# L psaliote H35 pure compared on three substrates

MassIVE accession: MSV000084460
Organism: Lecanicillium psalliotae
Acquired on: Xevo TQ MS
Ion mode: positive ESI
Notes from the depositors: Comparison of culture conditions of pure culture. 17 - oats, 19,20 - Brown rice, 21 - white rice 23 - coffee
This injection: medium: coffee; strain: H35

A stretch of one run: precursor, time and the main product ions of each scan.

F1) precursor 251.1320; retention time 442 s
mz,I (%)
237.1624,100
209.1311,57
195.1202,45
157.1024,35
81.0680,27
197.1313,21
195.1067,21
171.1120,17
238.1629,16
173.1333,14

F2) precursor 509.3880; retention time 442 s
mz,I (%)
198.0932,100
493.3861,14
174.0927,14
199.0932,13
213.0960,11
197.0818,10
160.0804,8
419.3170,7
133.0904,4
156.0840,4

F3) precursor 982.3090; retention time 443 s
mz,I (%)
355.0705,100
341.0149,54
356.0711,32
281.0517,28
342.0171,19
266.9986,19
429.0918,19
371.1029,15
282.0507,13
281.0299,10

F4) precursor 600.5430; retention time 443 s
mz,I (%)
582.5438,100
282.2791,61
583.5466,46
300.2883,25
564.5353,24
264.2672,19
565.5413,13
265.2521,13
584.5469,12
546.5316,6

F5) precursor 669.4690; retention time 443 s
mz,I (%)
669.4718,100
300.2868,8
300.3029,4
282.2752,4
650.6448,4
639.4688,3
586.4423,3
312.2090,2
264.2738,2
374.2383,2

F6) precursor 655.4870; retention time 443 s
mz,I (%)
655.4891,100
319.2255,2
375.2495,2
301.2176,1

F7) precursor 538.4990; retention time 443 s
mz,I (%)
485.3162,100
202.0850,78
160.0747,76
327.1932,57
133.0874,55
520.5174,37
499.4381,36
485.3387,36
174.0507,35
229.1512,29

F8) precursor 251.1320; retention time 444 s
mz,I (%)
157.1064,100
209.1331,96
195.1240,86
237.1576,74
171.1187,66
196.1235,54
195.1132,52
237.1717,48
183.1176,47
223.1486,46

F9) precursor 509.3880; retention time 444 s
mz,I (%)
133.0873,100
160.0738,98
174.0860,80
230.1224,79
287.1536,74
469.3947,70
332.3470,69
198.1013,64
495.2390,62
272.1126,53

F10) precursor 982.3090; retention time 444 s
mz,I (%)
355.0696,100
341.0153,41
266.9981,24
429.0890,23
281.0530,22
356.0627,15
223.0670,13
267.9930,13
371.1040,11
282.0521,11

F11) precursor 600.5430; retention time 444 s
mz,I (%)
582.5430,100
282.2790,57
583.5441,55
300.2938,30
584.5549,13
564.5305,12
264.2681,11
546.5330,9
565.5317,8
263.2307,7

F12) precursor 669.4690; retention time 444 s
mz,I (%)
669.4661,100
300.2903,21
282.2768,8
134.0907,7
301.2937,7
263.1521,7
434.3256,6
282.2922,5
651.6411,5
161.0625,5

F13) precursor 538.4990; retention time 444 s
mz,I (%)
133.0849,100
89.0613,63
485.3018,58
203.0899,49
174.0986,48
285.0709,35
485.3281,31
89.0523,29
284.1696,29
136.0744,28

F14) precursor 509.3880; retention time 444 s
mz,I (%)
160.0773,100
174.0560,18
241.1600,15
173.0800,15
228.1081,10
191.0746,10
255.1681,9
496.4334,9
198.0919,8
248.1692,7

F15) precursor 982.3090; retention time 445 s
mz,I (%)
355.0700,100
341.0169,57
356.0664,41
429.0857,27
281.0511,26
266.9989,21
342.0170,16
357.0606,13
371.0953,10
73.0471,9

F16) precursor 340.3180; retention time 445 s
mz,I (%)
301.0760,100
302.0788,27
300.9126,11
281.0530,9
298.1960,9
236.1224,8
265.0927,8
270.2658,8
309.1931,8
301.0485,7

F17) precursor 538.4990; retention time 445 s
mz,I (%)
485.3189,100
177.1138,55
429.2640,54
216.1026,46
133.0880,44
199.1144,42
135.1252,42
429.2461,41
202.0910,39
468.3515,37

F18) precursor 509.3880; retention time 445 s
mz,I (%)
160.0769,100
256.1362,17
175.0872,15
187.0874,12
172.0753,11
177.1019,10
491.3647,10
174.0532,9
157.0737,8
342.2625,7

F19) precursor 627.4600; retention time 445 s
mz,I (%)
627.4561,100
515.3550,35
265.1578,28
293.2143,27
625.4273,24
288.1265,23
581.4150,23
585.4300,22
589.3950,22
515.3867,21

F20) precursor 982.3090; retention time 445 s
mz,I (%)
355.0697,100
281.0511,44
356.0709,33
429.0884,26
341.0267,24
341.0086,20
357.0712,17
266.9973,16
430.0872,12
282.0495,11

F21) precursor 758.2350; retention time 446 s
mz,I (%)
281.0505,100
341.0175,41
221.0846,31
282.0499,30
415.0362,26
355.0688,26
429.0872,16
207.0315,14
342.0162,12
503.1092,11

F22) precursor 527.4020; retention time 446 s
mz,I (%)
191.0822,100
174.0550,38
176.0712,33
175.0620,25
188.0727,20
162.0572,20
511.4328,15
511.4071,15
192.0867,12
173.0660,12

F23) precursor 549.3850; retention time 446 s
mz,I (%)
278.2788,100
285.2389,93
285.1364,83
510.3298,83
371.2846,79
239.1225,77
252.2641,69
295.1691,65
294.1451,64
459.2528,60

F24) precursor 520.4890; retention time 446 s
mz,I (%)
264.2684,100
282.2781,17
265.2719,16
282.2910,7
502.5028,5
257.2621,4
503.4965,4
252.2658,3
283.2806,3
327.9692,2

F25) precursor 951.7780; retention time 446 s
mz,I (%)
283.2639,100
933.7198,80
775.6305,48
932.7163,38
934.7183,28
597.4682,22
261.2156,21
904.5487,21
207.0355,20
776.6536,19

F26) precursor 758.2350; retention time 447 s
mz,I (%)
281.0506,100
341.0180,46
415.0367,27
355.0701,26
221.0840,22
282.0493,21
429.0871,16
283.0469,13
503.1079,12
147.0656,12

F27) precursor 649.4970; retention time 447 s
mz,I (%)
649.5001,100
393.2557,3
337.2381,2
393.2713,2
293.1864,2
620.4811,1
337.2248,1
275.1776,1
400.9861,1
73.0457,1

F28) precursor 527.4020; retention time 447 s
mz,I (%)
191.0801,100
188.0693,82
176.0712,46
174.0497,45
511.4262,41
510.4671,29
177.0735,27
189.0777,21
173.0733,21
160.0740,21

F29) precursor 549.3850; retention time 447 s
mz,I (%)
276.2675,100
530.4807,95
512.4758,90
282.2891,78
149.1306,75
196.0727,75
509.3425,72
214.1107,66
465.2411,62
316.2610,59

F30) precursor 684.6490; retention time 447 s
mz,I (%)
684.6487,100
426.3917,11
667.6439,5
666.6355,5
625.6285,3
666.6102,3
423.2910,2
187.0845,2
649.6116,2
282.2794,2

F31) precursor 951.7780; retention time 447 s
mz,I (%)
283.2604,100
933.6996,71
934.7159,34
775.6210,27
671.4907,23
596.4160,17
251.1107,15
616.4997,15
148.1175,14
160.0792,14

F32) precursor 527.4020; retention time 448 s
mz,I (%)
191.0755,100
188.0702,95
205.1030,68
160.0765,56
527.3967,37
510.4739,31
264.2731,26
276.2765,25
189.0751,23
132.0795,23

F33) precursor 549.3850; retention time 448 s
mz,I (%)
211.0862,100
509.3605,55
272.2568,54
229.0985,52
276.2683,49
165.1623,46
268.1708,43
295.1626,41
212.0614,39
262.2585,38

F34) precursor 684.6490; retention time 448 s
mz,I (%)
684.6508,100
666.6371,13
426.3963,11
665.6281,8
300.2970,5
667.6506,4
379.2461,2
301.2955,2
407.2760,2
426.3714,2

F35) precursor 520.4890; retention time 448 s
mz,I (%)
264.2679,100
265.2714,23
252.2668,15
282.2766,15
79.0556,5
223.0568,5
481.3477,4
240.1799,4
122.1082,4
225.0486,3

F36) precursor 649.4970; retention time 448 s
mz,I (%)
649.4981,100
582.4390,3
310.2159,3
338.2744,3
616.5114,3
603.5644,3
616.4828,2
632.4670,2
617.5120,2
314.1899,2

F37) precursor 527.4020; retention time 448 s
mz,I (%)
188.0712,100
191.0787,90
133.0858,82
205.0960,36
89.0593,28
328.2056,27
327.1976,25
527.4063,24
486.3794,22
190.0860,15

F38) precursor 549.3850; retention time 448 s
mz,I (%)
212.0715,100
520.2028,54
535.3937,50
211.0859,45
533.3963,40
479.3551,31
155.0900,31
531.4444,30
368.3206,29
370.3278,29

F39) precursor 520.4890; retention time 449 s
mz,I (%)
264.2674,100
265.2660,60
282.2816,24
479.3245,17
207.0294,16
305.2218,16
108.0524,15
264.2857,14
265.2802,14
281.0453,13

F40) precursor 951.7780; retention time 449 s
mz,I (%)
671.4824,100
283.2530,77
543.2099,71
283.2683,69
284.2722,64
775.6337,61
494.4053,55
634.4958,55
651.4791,55
558.1415,47

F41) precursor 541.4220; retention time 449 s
mz,I (%)
202.0863,100
160.0755,26
203.0891,13
219.1125,7
499.4250,6
161.0788,3
524.4135,3
500.4264,2

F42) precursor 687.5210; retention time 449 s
mz,I (%)
687.5161,100
641.5074,2
642.5114,1
685.5333,1

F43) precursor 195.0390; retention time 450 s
mz,I (%)
138.0639,100
167.0861,14
139.0647,12
135.0473,7
177.0703,4
110.0755,4
179.0842,3
169.0624,3

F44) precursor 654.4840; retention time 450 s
mz,I (%)
654.4764,100
317.2080,16
541.4413,8
262.2526,5
373.2331,5
623.4211,4
591.4562,4
624.4445,4
319.2177,4
614.4746,3

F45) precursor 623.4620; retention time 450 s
mz,I (%)
313.2221,100
311.2001,64
276.1780,51
607.4421,44
293.1975,39
606.4579,36
575.4954,35
312.2023,31
207.1099,30
559.4045,30

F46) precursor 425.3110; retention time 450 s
mz,I (%)
301.2155,100
175.1172,28
85.0686,27
172.0848,20
281.1881,19
328.1881,17
172.1177,16
408.3294,16
69.0697,14
407.3193,13

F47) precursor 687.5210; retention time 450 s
mz,I (%)
687.5156,100
641.5093,2
642.5251,1
351.2534,1
649.4836,1
352.2502,1

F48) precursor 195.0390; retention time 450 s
mz,I (%)
138.0631,100
110.0738,20
115.9599,20
139.0745,14
153.0692,14
169.0995,12
126.0525,12
182.0657,11
182.0213,8
182.1073,7

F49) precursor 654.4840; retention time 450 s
mz,I (%)
654.4811,100
317.2083,13
541.4412,6
623.4270,5
591.4650,4
614.4893,4
623.4888,4
359.2549,3
624.4967,3
622.4811,2

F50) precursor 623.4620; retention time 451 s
mz,I (%)
313.2224,100
562.3594,90
293.1913,76
311.2028,66
295.1719,58
277.2188,57
309.1832,44
293.2849,42
568.3397,39
319.2112,36

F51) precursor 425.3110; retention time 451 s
mz,I (%)
329.2430,100
269.1894,71
387.1375,61
407.3358,56
409.3472,55
265.0977,52
239.1426,46
391.2962,41
272.1726,40
163.1073,39

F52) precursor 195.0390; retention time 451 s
mz,I (%)
138.0669,100
168.0851,20
181.0987,19
167.0880,12
182.1136,11
169.1047,9
158.0560,9
135.0426,8
156.9715,8
165.0643,8

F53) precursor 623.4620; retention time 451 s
mz,I (%)
313.2181,100
237.1274,56
311.2084,36
277.2267,28
312.2130,26
331.2197,24
293.1984,20
83.0851,19
606.4757,18
109.1059,17

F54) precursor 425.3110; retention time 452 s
mz,I (%)
301.2081,100
71.0886,88
173.0949,84
407.3356,79
311.2305,73
325.2566,65
384.3391,56
113.0647,55
69.0697,54
344.3313,53

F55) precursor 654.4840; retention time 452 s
mz,I (%)
317.2104,100
373.2345,47
446.3331,36
614.4541,30
318.2053,24
374.2300,24
375.2431,22
623.4940,21
533.4004,21
337.2754,20

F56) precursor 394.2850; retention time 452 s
mz,I (%)
268.1818,100
269.1866,32
267.1744,12
253.1590,7
211.1493,5
335.2728,5
199.1125,4
270.1900,4
251.1794,3
309.2214,3

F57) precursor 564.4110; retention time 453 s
mz,I (%)
277.1646,100
146.0686,68
206.1281,54
147.0847,51
159.0830,49
460.9567,47
251.1474,45
309.1812,44
145.0635,43
443.1171,41

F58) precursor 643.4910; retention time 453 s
mz,I (%)
313.2187,100
625.4862,29
387.2574,19
313.2734,18
626.4831,16
314.2150,10
315.2150,10
643.4962,9
314.2287,9
281.1498,7

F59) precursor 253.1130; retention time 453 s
mz,I (%)
235.1489,100
209.1320,99
173.1236,76
211.1175,71
238.1363,55
209.1425,46
210.1341,45
211.1067,45
211.1497,41
239.1351,40

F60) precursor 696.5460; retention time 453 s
mz,I (%)
655.4525,100
656.4570,56
262.2524,49
516.4782,31
696.5408,25
517.4792,18
518.4616,15
135.1210,10
678.5847,10
664.4601,9

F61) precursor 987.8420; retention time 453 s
mz,I (%)
355.0715,100
357.0701,74
356.0653,68
343.0045,67
356.0797,65
440.0277,59
358.0629,58
344.0116,41
269.0000,38
207.0414,38

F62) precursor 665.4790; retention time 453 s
mz,I (%)
665.4776,100
648.6241,6
616.5038,3
353.2077,3
337.2728,2
647.4709,2
282.2839,1
663.4580,1
300.2877,1
649.4724,1

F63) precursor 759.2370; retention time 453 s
mz,I (%)
281.0514,100
341.0161,49
221.0845,33
282.0497,29
355.0707,27
415.0354,23
283.0472,17
207.0333,16
342.0126,14
343.0173,12

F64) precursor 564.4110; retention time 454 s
mz,I (%)
145.0637,100
146.0740,51
145.0721,46
279.1567,46
146.0632,31
249.1267,23
548.4139,22
227.1837,17
311.1281,16
222.1071,16

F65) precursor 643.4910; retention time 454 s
mz,I (%)
313.2181,100
314.2216,17
625.4799,15
313.2730,13
295.2090,13
387.2540,12
331.2284,8
626.4828,8
314.2733,5
643.4822,5

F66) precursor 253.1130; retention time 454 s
mz,I (%)
209.1318,100
231.0110,79
225.1640,66
212.1205,59
172.0800,55
195.1207,51
196.1220,37
159.0820,37
145.0601,31
253.1166,29

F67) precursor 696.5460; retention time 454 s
mz,I (%)
655.4570,100
262.2576,97
656.4619,64
421.2236,30
516.4733,29
420.2274,24
518.4711,21
282.2774,20
349.1379,19
263.2526,18

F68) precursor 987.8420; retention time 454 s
mz,I (%)
356.0633,100
283.0617,72
729.5004,71
431.0824,69
267.9982,63
432.0815,57
342.1229,52
295.2268,48
358.0673,47
285.0431,47

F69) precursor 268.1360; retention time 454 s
mz,I (%)
254.1642,100
254.1490,60
253.1514,57
253.1626,56
173.0987,39
230.1404,38
145.1054,32
224.1570,32
124.0936,30
226.1582,26

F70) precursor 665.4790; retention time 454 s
mz,I (%)
665.4760,100
616.4967,2
647.4677,2
353.2152,2
648.4764,2
648.6199,1
617.5188,1
282.2775,1
633.4553,1
617.4908,1

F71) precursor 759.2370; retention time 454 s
mz,I (%)
281.0515,100
341.0174,50
415.0378,27
221.0840,26
282.0532,24
283.0467,20
355.0686,20
429.0942,16
207.0322,15
343.0167,14

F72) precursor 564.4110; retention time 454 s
mz,I (%)
145.0651,100
146.0680,58
278.1584,29
147.0742,16
277.1584,11
564.4043,11
279.1642,10
227.0845,7
216.1419,6
210.1280,5

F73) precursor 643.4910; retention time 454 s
mz,I (%)
313.2188,100
314.2250,30
625.4861,25
387.2567,23
313.2723,20
626.4896,19
314.2747,7
295.2132,7
331.2214,6
313.2857,6

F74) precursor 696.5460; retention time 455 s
mz,I (%)
420.2299,100
375.2956,29
263.2650,26
655.4658,23
681.5112,22
655.4363,21
372.2615,21
589.0179,20
665.6173,18
516.4774,16

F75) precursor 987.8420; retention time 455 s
mz,I (%)
357.0583,100
357.0747,87
358.0733,85
268.9982,81
343.0105,75
281.0506,69
359.0662,63
763.5797,53
341.0152,48
358.0617,39

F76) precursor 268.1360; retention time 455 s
mz,I (%)
230.1423,100
253.1602,78
228.2411,69
183.0864,50
209.1354,39
252.0370,32
135.1111,31
143.0904,31
268.1353,31
213.1189,30

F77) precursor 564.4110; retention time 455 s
mz,I (%)
145.0656,100
146.0706,43
278.1628,28
564.4053,16
250.1318,14
147.0771,12
146.0583,12
278.1484,11
412.2442,10
442.7946,10

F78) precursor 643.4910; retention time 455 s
mz,I (%)
313.2195,100
314.2218,24
625.4872,21
387.2564,16
313.2744,13
295.2104,10
626.4934,9
331.2290,7
315.2123,7
262.2593,5

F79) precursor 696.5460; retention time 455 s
mz,I (%)
262.2523,100
655.4545,67
427.3362,57
301.2792,56
280.1794,50
679.5983,43
280.2730,40
237.1987,37
617.3550,36
145.0687,36

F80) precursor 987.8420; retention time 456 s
mz,I (%)
358.0735,100
613.4774,92
356.0698,88
357.0782,85
355.0735,75
343.0122,65
657.5024,57
284.0543,42
357.0610,38
283.0503,37

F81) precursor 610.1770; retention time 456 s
mz,I (%)
355.0704,100
356.0699,43
221.0843,28
281.0515,27
266.9991,21
357.0674,19
400.9843,10
415.0374,10
282.0510,7
267.9991,6

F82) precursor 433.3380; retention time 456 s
mz,I (%)
167.0701,100
139.0746,28
168.0732,12
415.3596,6
393.3081,6
97.1038,5
245.1415,4
124.0534,4
194.1139,3
177.0927,3

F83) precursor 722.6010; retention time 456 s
mz,I (%)
722.5909,100
460.3600,13
442.3557,7
498.3822,3
661.4514,3
461.3634,3
668.3144,2
543.4863,1
475.3819,1
662.4411,1

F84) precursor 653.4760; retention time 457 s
mz,I (%)
653.4732,100
373.2354,5
415.2430,4
317.2087,3
265.1623,3
268.1530,3
282.2733,2
651.5154,2
636.6187,2
275.1340,2

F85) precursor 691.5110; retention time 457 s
mz,I (%)
691.5017,100
649.4995,5
642.4986,3
642.5305,3
379.2481,3
689.5278,3
435.2645,2
673.4845,2
549.4797,2
650.4988,2

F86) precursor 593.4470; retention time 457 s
mz,I (%)
145.0668,100
555.3368,48
578.5789,48
337.1115,42
242.1140,39
277.1529,33
591.4030,32
575.4330,31
308.2973,31
254.0980,31

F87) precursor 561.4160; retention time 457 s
mz,I (%)
145.0645,100
277.1593,37
146.0686,11
278.1598,9
561.4139,6
183.0807,5
235.1098,5
249.1347,2

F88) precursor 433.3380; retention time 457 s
mz,I (%)
167.0701,100
139.0749,29
433.3401,28
168.0747,24
177.1372,15
415.3514,9
57.0679,8
418.0211,8
140.0774,7
196.1310,6

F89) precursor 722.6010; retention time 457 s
mz,I (%)
460.3629,100
681.5367,31
680.4621,30
480.3569,29
387.1651,28
443.3101,27
679.4415,25
303.2353,24
475.3825,23
474.3943,23

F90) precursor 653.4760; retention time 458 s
mz,I (%)
653.4746,100
317.2017,4
314.2725,3
343.2298,3
251.1168,3
249.1609,3
613.1760,2
295.1727,2
373.2359,2
343.0135,2

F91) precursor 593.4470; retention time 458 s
mz,I (%)
294.0872,100
593.4553,83
308.2874,67
565.4360,47
175.0597,39
310.3132,37
577.5085,33
254.1177,32
279.0755,31
243.2113,29

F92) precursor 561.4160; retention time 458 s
mz,I (%)
145.0652,100
277.1600,39
561.4160,24
146.0718,8
441.8005,7
543.3939,7
279.2122,5
550.4790,5
336.1981,5
105.0702,5

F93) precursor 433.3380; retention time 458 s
mz,I (%)
167.0674,100
177.1351,63
139.0771,22
393.3022,18
313.1638,16
180.1113,14
168.0682,13
176.0831,12
406.1384,12
345.0219,12

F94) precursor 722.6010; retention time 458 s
mz,I (%)
657.5652,100
480.3765,97
611.4966,85
91.0519,83
461.3721,80
236.1493,80
684.4292,76
442.3625,73
706.6363,73
225.1634,69

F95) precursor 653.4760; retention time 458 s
mz,I (%)
653.4742,100
623.4604,4
636.4551,4
373.2261,3
318.2159,3
379.2700,3
637.4796,3
298.0538,3
204.0587,3
237.0860,2

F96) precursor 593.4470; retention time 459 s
mz,I (%)
238.0929,100
578.5840,95
253.0632,90
239.0905,85
259.1485,83
356.0752,83
311.3072,80
326.3045,78
577.4195,77
550.3538,76

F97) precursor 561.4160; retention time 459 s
mz,I (%)
145.0642,100
277.1620,32
336.1889,18
519.3373,14
183.0822,13
486.3232,12
521.4094,11
354.1547,11
173.1310,11
427.1544,11

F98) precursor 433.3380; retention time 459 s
mz,I (%)
395.3275,100
177.1380,85
337.2854,44
313.2914,41
107.0868,34
173.1100,34
133.0879,32
395.3611,32
372.7798,31
167.0723,27

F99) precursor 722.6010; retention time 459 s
mz,I (%)
722.5966,100
460.3629,7
479.1322,7
443.3611,7
665.4837,7
169.0546,7
411.2661,7
441.2116,6
683.4939,6
568.4527,6

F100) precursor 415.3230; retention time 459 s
mz,I (%)
282.2247,100
415.3227,87
175.1694,81
162.0920,79
191.0997,68
366.3188,67
189.0870,66
179.1821,65
400.9841,55
326.9698,52

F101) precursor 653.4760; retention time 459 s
mz,I (%)
653.4683,100
319.2200,16
651.6511,12
163.1012,10
109.1043,8
314.2248,7
278.1774,6
483.3191,6
313.2094,6
544.4064,6

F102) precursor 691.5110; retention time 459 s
mz,I (%)
691.5051,100
353.2119,7
631.4855,5
649.4474,4
642.5102,4
436.2800,4
642.5387,3
673.4888,3
265.2947,3
379.2479,2

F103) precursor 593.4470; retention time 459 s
mz,I (%)
578.5825,100
577.4371,99
565.4357,77
259.1490,66
295.1654,63
238.0917,60
578.4071,59
559.4115,37
282.2802,35
279.1787,34

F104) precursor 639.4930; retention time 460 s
mz,I (%)
639.4966,100
622.6113,9
623.6120,6
282.2820,2
624.6014,2
318.2928,2
428.3583,1
623.5057,1
300.3068,1
495.8076,1

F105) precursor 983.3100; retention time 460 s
mz,I (%)
355.0693,100
341.0182,58
356.0717,45
281.0521,37
429.0864,26
266.9983,24
357.0674,23
342.0146,22
371.1017,15
343.0180,9

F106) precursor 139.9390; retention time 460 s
mz,I (%)
128.0666,100
116.0504,37

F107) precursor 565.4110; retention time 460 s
mz,I (%)
309.1816,100
310.1913,44
533.3954,43
277.1616,42
441.7986,37
309.1946,34
279.1724,32
250.1653,29
221.1247,25
227.1554,25

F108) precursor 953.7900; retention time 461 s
mz,I (%)
199.1280,100
337.2689,93
277.2216,89
595.3849,81
672.4910,68
415.9888,63
924.5901,63
492.2615,59
349.2054,53
757.6388,53

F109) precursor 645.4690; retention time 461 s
mz,I (%)
645.4727,100
616.4857,16
615.4813,14
245.2279,14
262.2544,12
314.2292,10
337.2851,10
135.1176,8
298.2051,8
560.3829,8

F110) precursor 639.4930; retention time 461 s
mz,I (%)
639.5009,100
622.5935,9
623.6141,6
300.2827,3
622.6356,2
282.2754,2
604.5945,2
415.2433,1
624.6170,1
280.2149,1

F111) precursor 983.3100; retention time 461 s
mz,I (%)
355.0695,100
341.0189,46
356.0720,40
281.0489,36
267.0000,25
357.0683,22
342.0195,17
430.0880,17
282.0522,13
371.0999,13

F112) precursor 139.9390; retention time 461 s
mz,I (%)
100.9569,100
98.9597,44

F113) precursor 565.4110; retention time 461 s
mz,I (%)
309.1853,100
277.1604,96
533.3950,88
249.1659,65
207.1165,60
279.1749,57
563.4170,48
283.1744,47
310.1884,33
249.1315,32

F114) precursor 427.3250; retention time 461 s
mz,I (%)
165.0874,100
165.0963,39
205.1215,26
137.0971,20
166.0932,14
167.0734,12
149.0962,9
203.1095,9
341.0152,9
203.0973,9

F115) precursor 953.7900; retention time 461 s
mz,I (%)
353.2300,100
619.2917,63
673.5031,57
673.4349,46
282.0522,44
339.2703,36
235.1577,31
754.5746,30
633.5200,29
902.6403,29

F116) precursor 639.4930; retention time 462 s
mz,I (%)
639.4936,100
622.6047,13
622.6301,11
623.6166,7
264.2661,3
282.2594,3
313.2708,2
293.1915,2
380.3066,2
606.6153,2

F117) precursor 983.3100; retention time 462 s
mz,I (%)
355.0687,100
341.0173,35
281.0495,33
356.0726,30
429.0856,29
267.0009,25
357.0664,22
342.0147,15
371.1005,13
282.0509,8

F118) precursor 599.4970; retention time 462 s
mz,I (%)
311.1955,100
216.0625,78
525.4593,55
81.0718,51
263.2326,49
543.4744,41
270.1931,38
279.1762,37
133.0892,35
91.0612,32
